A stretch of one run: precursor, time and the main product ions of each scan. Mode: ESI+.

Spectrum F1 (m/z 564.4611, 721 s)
x=546.4672 y=376 | x=321.2177 y=211 | x=270.2894 y=999

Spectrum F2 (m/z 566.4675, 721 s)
x=566.4692 y=999 | x=564.4595 y=50 | x=548.4598 y=36 | x=547.4571 y=156 | x=323.2126 y=28 | x=322.2101 y=191 | x=321.2068 y=145 | x=272.2861 y=58 | x=271.2828 y=612 | x=270.2797 y=578

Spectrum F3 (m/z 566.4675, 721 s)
x=548.4890 y=70 | x=547.5369 y=602 | x=322.3696 y=200 | x=270.7406 y=999

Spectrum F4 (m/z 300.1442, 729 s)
x=283.1933 y=764 | x=282.2295 y=999 | x=272.2841 y=294 | x=267.2852 y=37 | x=265.1720 y=71 | x=264.3262 y=65 | x=262.0258 y=195 | x=260.1859 y=58 | x=258.0580 y=70 | x=256.1665 y=170 | x=254.2777 y=156 | x=246.3005 y=28 | x=243.2333 y=51 | x=242.1148 y=162 | x=239.8675 y=241 | x=214.8991 y=53 | x=211.1612 y=82 | x=206.1455 y=23 | x=193.1428 y=63 | x=188.0038 y=24 | x=186.0226 y=77 | x=185.1876 y=31 | x=159.1823 y=55 | x=124.1145 y=130 | x=117.1344 y=57

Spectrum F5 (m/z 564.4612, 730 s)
x=546.4159 y=473 | x=382.2095 y=48 | x=321.1654 y=262 | x=270.2622 y=999 | x=265.1393 y=24

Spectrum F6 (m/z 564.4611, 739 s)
x=547.3657 y=43 | x=546.4625 y=480 | x=382.2580 y=81 | x=321.2098 y=317 | x=270.2767 y=999 | x=265.1421 y=22

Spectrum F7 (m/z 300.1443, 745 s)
x=283.0397 y=506 | x=282.2341 y=999 | x=272.2775 y=476 | x=271.2222 y=84 | x=265.2617 y=90 | x=263.2467 y=36 | x=258.9191 y=85 | x=258.2401 y=109 | x=256.1108 y=79 | x=253.1495 y=153 | x=249.2495 y=48 | x=243.9142 y=157 | x=243.2154 y=45 | x=242.0539 y=46 | x=240.9296 y=182 | x=240.1187 y=387 | x=226.8220 y=39 | x=226.1059 y=65 | x=221.7501 y=228 | x=218.2265 y=42 | x=217.2621 y=58 | x=215.0273 y=37 | x=201.1691 y=28 | x=182.0400 y=100 | x=179.0932 y=35 | x=174.1116 y=32 | x=172.1195 y=67 | x=168.1020 y=87 | x=141.1237 y=32 | x=133.1507 y=50 | x=111.1254 y=53 | x=85.9492 y=144

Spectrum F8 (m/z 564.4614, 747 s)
x=564.4683 y=999 | x=547.4189 y=19 | x=546.4616 y=366 | x=382.2397 y=38 | x=321.2257 y=250 | x=270.3206 y=818 | x=265.2569 y=17

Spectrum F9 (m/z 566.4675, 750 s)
x=566.4691 y=999 | x=564.4591 y=49 | x=548.4601 y=37 | x=547.4569 y=150 | x=383.2629 y=42 | x=382.2592 y=27 | x=323.2125 y=30 | x=322.2101 y=213 | x=321.2068 y=170 | x=272.2861 y=56 | x=271.2828 y=545 | x=270.2797 y=510 | x=221.1178 y=19

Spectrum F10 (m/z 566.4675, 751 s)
x=548.5518 y=138 | x=547.4982 y=999 | x=481.4059 y=29 | x=383.3194 y=74 | x=382.2772 y=42 | x=323.2821 y=35 | x=322.2942 y=419 | x=321.3260 y=341

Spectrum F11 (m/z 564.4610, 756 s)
x=546.4521 y=431 | x=382.2404 y=38 | x=321.1868 y=289 | x=270.2655 y=999 | x=265.1321 y=20

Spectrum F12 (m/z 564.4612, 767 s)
x=547.4578 y=145 | x=546.4442 y=394 | x=545.5710 y=36 | x=518.4901 y=125 | x=508.4070 y=158 | x=321.1608 y=140 | x=271.2885 y=44 | x=270.2992 y=999 | x=265.1749 y=43

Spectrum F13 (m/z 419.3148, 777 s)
x=401.3526 y=28 | x=293.1324 y=456 | x=289.1129 y=57 | x=279.1881 y=34 | x=275.0708 y=999 | x=261.0985 y=48 | x=166.9981 y=21 | x=148.9623 y=87 | x=141.0779 y=47 | x=127.0895 y=898 | x=113.0895 y=57 | x=85.0865 y=273 | x=71.0563 y=133

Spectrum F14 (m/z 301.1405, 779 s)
x=286.3368 y=85 | x=284.2191 y=86 | x=283.2779 y=999 | x=282.2427 y=506 | x=269.0845 y=150 | x=266.3135 y=35 | x=258.0802 y=80 | x=256.0986 y=43 | x=255.1477 y=166 | x=254.0105 y=222 | x=245.0295 y=482 | x=242.9590 y=129 | x=242.1070 y=168 | x=241.0622 y=172 | x=240.2731 y=420 | x=232.2776 y=53 | x=231.1550 y=111 | x=227.1950 y=135 | x=219.0752 y=83 | x=213.2314 y=46 | x=210.9557 y=161 | x=200.2435 y=78 | x=189.1396 y=188 | x=170.9748 y=163 | x=168.1544 y=50 | x=145.1070 y=36 | x=130.0667 y=50 | x=81.0699 y=48

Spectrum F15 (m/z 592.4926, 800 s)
x=575.4641 y=154 | x=574.4167 y=439 | x=536.4067 y=53 | x=534.4855 y=26 | x=508.3723 y=115 | x=322.2495 y=20 | x=321.1696 y=169 | x=299.3423 y=118 | x=298.2893 y=999 | x=265.1918 y=20

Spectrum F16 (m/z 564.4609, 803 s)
x=564.4636 y=175 | x=546.4776 y=82 | x=509.0479 y=23 | x=508.3405 y=999 | x=321.1992 y=21 | x=270.2739 y=315

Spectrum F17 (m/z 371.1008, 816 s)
x=355.0698 y=944 | x=339.0379 y=49 | x=299.0619 y=44 | x=285.0094 y=887 | x=281.0510 y=145 | x=268.9780 y=36 | x=266.9988 y=999 | x=149.0446 y=55

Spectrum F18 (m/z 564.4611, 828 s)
x=546.4192 y=143 | x=508.3501 y=216 | x=270.2479 y=999 | x=265.1318 y=84 | x=221.1042 y=21

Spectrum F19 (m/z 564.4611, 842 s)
x=546.4135 y=222 | x=536.4268 y=45 | x=509.0786 y=26 | x=508.3619 y=999 | x=507.4937 y=154 | x=288.3073 y=25 | x=270.9325 y=24 | x=270.2626 y=974 | x=265.1383 y=83 | x=237.1287 y=29

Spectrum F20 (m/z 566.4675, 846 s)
x=566.4688 y=999 | x=548.4604 y=22 | x=547.4564 y=97 | x=537.4717 y=48 | x=510.4062 y=123 | x=509.4028 y=560 | x=508.3972 y=188 | x=477.3769 y=25 | x=451.3252 y=74 | x=450.3218 y=22 | x=289.2940 y=20 | x=288.2895 y=19 | x=272.2859 y=75 | x=271.2826 y=799 | x=270.2795 y=763 | x=266.1475 y=90 | x=265.1440 y=104 | x=238.1525 y=22 | x=237.1490 y=32 | x=222.1209 y=30 | x=221.1176 y=50 | x=165.0549 y=22

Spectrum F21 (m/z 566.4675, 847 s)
x=548.3845 y=60 | x=547.4289 y=252 | x=537.4557 y=50 | x=510.3035 y=211 | x=509.4051 y=999 | x=508.5916 y=318 | x=507.6589 y=28 | x=272.2424 y=63 | x=271.2542 y=685 | x=270.3168 y=644 | x=266.1997 y=49 | x=265.1703 y=60 | x=237.1766 y=21

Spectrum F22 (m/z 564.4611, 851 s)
x=546.3801 y=235 | x=536.4996 y=39 | x=508.3855 y=845 | x=507.3560 y=117 | x=288.3200 y=23 | x=270.2489 y=999 | x=265.1229 y=96 | x=237.1247 y=32

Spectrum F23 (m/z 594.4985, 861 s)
x=594.5004 y=999 | x=592.4932 y=125 | x=576.4909 y=38 | x=575.4874 y=160 | x=323.2125 y=26 | x=322.2100 y=192 | x=321.2067 y=162 | x=300.3174 y=70 | x=299.3141 y=677 | x=298.3110 y=594

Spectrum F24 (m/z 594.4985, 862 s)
x=576.4974 y=128 | x=575.5220 y=620 | x=323.2591 y=20 | x=322.2601 y=184 | x=321.2820 y=158 | x=300.3376 y=78 | x=299.3566 y=999

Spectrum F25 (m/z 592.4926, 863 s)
x=575.5105 y=36 | x=574.5110 y=353 | x=321.1687 y=177 | x=299.2768 y=33 | x=298.3210 y=999

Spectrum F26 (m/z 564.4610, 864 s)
x=546.4630 y=188 | x=508.3974 y=299 | x=507.4341 y=26 | x=321.1837 y=21 | x=270.2697 y=999 | x=265.1642 y=128 | x=221.1110 y=33

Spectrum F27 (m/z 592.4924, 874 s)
x=575.4828 y=72 | x=574.4805 y=461 | x=382.2330 y=75 | x=321.2336 y=300 | x=299.3062 y=44 | x=298.2951 y=999 | x=265.1158 y=21

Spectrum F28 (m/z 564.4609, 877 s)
x=564.4655 y=618 | x=546.4503 y=271 | x=536.4694 y=43 | x=509.0073 y=24 | x=508.4027 y=717 | x=507.4964 y=108 | x=270.8894 y=24 | x=270.2794 y=999 | x=265.1629 y=115 | x=237.1691 y=48

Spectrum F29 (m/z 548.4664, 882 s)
x=530.3085 y=44 | x=492.3808 y=94 | x=305.1135 y=95 | x=270.2532 y=999 | x=219.1426 y=193

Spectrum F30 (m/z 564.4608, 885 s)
x=546.3922 y=269 | x=536.4222 y=41 | x=508.3625 y=800 | x=507.3647 y=108 | x=270.2344 y=999 | x=265.0962 y=106 | x=237.1231 y=46

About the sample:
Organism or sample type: Homo sapiens
Preparation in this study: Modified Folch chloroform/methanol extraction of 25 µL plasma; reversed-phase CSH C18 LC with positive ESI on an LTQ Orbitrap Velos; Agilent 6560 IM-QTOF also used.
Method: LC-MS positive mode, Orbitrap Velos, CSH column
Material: plasma
Extract: modified Folch chloroform/methanol
Title: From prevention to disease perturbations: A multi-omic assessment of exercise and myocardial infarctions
